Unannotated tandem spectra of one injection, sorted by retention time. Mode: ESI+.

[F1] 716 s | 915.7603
<pre>
184.1855: 0.070,
226.9504: 0.077,
362.9276: 0.112,
391.2932: 0.074,
470.3306: 0.069,
477.2640: 0.069,
579.2474: 0.097,
591.2630: 0.074,
607.2530: 0.125,
753.5222: 0.080,
779.5641: 1.000,
780.5666: 0.547,
781.5615: 0.138,
913.7151: 0.092
</pre>

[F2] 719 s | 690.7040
<pre>
183.1698: 0.247,
251.1619: 0.396,
291.1957: 0.253,
420.8846: 0.189,
430.9121: 0.250,
439.3747: 0.363,
440.3801: 0.247,
461.3589: 0.210,
468.3649: 0.189,
489.3559: 0.448,
490.3506: 0.287,
686.4401: 0.399,
687.4357: 1.000,
688.4478: 0.396
</pre>

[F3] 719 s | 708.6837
<pre>
226.9449: 0.116,
383.1378: 0.151,
439.1992: 0.326,
495.2635: 0.637,
496.2659: 0.154,
498.2823: 0.096,
551.3282: 0.515,
552.3293: 0.202,
607.3891: 0.193,
663.4540: 1.000,
664.4559: 0.136,
705.4463: 0.110,
705.4948: 0.116,
706.4849: 0.145
</pre>

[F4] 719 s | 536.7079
<pre>
162.8048: 0.602,
226.9568: 0.773,
250.1069: 0.602,
283.3206: 0.670,
284.2968: 1.000,
330.1986: 0.614,
453.7802: 0.614,
458.3076: 0.659,
468.9853: 0.807,
494.4971: 0.602,
518.4929: 0.705,
532.5338: 0.602,
533.4136: 0.818,
534.6574: 0.602
</pre>

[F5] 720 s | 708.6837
<pre>
439.2033: 0.200,
440.2018: 0.072,
495.2637: 1.000,
496.2711: 0.306,
497.2742: 0.058,
551.3253: 0.345,
552.3311: 0.165,
607.3927: 0.184,
608.3930: 0.072,
663.4545: 0.680,
664.4591: 0.397,
665.4540: 0.058,
706.4812: 0.059,
706.8183: 0.042
</pre>

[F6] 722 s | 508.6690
<pre>
172.1735: 0.371,
201.1132: 0.307,
256.2616: 0.643,
270.7952: 0.300,
340.3543: 0.479,
362.9480: 0.486,
371.1616: 0.750,
416.2509: 0.300,
430.9124: 0.436,
441.3139: 0.314,
451.9452: 0.293,
502.8054: 0.328,
506.5635: 1.000,
507.1161: 0.293
</pre>

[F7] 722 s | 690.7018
<pre>
158.9658: 0.017,
226.9512: 0.015,
362.1850: 0.014,
423.2265: 0.017,
461.2915: 0.015,
468.3662: 0.014,
489.3542: 0.032,
664.4603: 0.015,
686.4378: 0.218,
687.4417: 1.000,
687.5484: 0.018,
688.4449: 0.232,
688.5682: 0.017,
688.6019: 0.015
</pre>

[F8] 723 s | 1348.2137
<pre>
265.7141: 0.038,
430.9082: 0.040,
515.8831: 0.031,
682.5225: 0.031,
685.4352: 1.000,
686.1457: 0.033,
686.4395: 0.379,
687.4395: 0.070,
688.4526: 0.040,
689.5257: 0.036,
702.8712: 0.032,
779.5637: 0.035,
901.4120: 0.036,
1316.7776: 0.031
</pre>

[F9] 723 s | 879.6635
<pre>
158.9681: 0.170,
197.8305: 0.114,
217.1054: 0.619,
218.1038: 0.102,
220.0990: 0.130,
226.9507: 0.192,
345.0142: 0.162,
433.2412: 0.104,
555.2123: 0.148,
811.4650: 1.000,
812.4679: 0.511,
813.4671: 0.120,
814.4716: 0.100,
844.1259: 0.106
</pre>

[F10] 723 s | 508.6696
<pre>
226.9475: 0.431,
256.2631: 1.000,
257.2635: 0.450,
308.8878: 0.541,
309.1291: 0.404,
345.0807: 0.395,
351.8712: 0.413,
354.3654: 0.376,
363.2042: 0.459,
371.1581: 0.642,
438.2425: 0.385,
439.1386: 0.395,
451.2728: 0.404,
468.3145: 0.413
</pre>

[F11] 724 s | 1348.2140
<pre>
226.9495: 0.052,
237.1136: 0.036,
265.9804: 0.039,
306.9637: 0.041,
566.8830: 0.043,
685.4337: 1.000,
686.4359: 0.631,
686.5784: 0.034,
687.4398: 0.221,
689.3081: 0.032,
779.5668: 0.045,
865.7645: 0.033,
1057.9547: 0.034,
1346.6801: 0.033
</pre>

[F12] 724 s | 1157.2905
<pre>
159.9638: 0.032,
226.9507: 0.102,
300.9272: 0.032,
412.9689: 0.031,
430.9144: 0.065,
438.3258: 0.032,
494.5644: 1.000,
494.7083: 0.041,
495.5700: 0.359,
496.5712: 0.142,
634.8679: 0.039,
685.4380: 0.060,
779.5303: 0.032,
838.8441: 0.031
</pre>

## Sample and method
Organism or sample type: Cyanobacteria
Instrument: maXis
Preparation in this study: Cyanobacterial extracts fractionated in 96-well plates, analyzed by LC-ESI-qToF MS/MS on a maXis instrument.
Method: LC-ESI-qToF MS/MS, maXis
Study: Cyanobacteria
MassIVE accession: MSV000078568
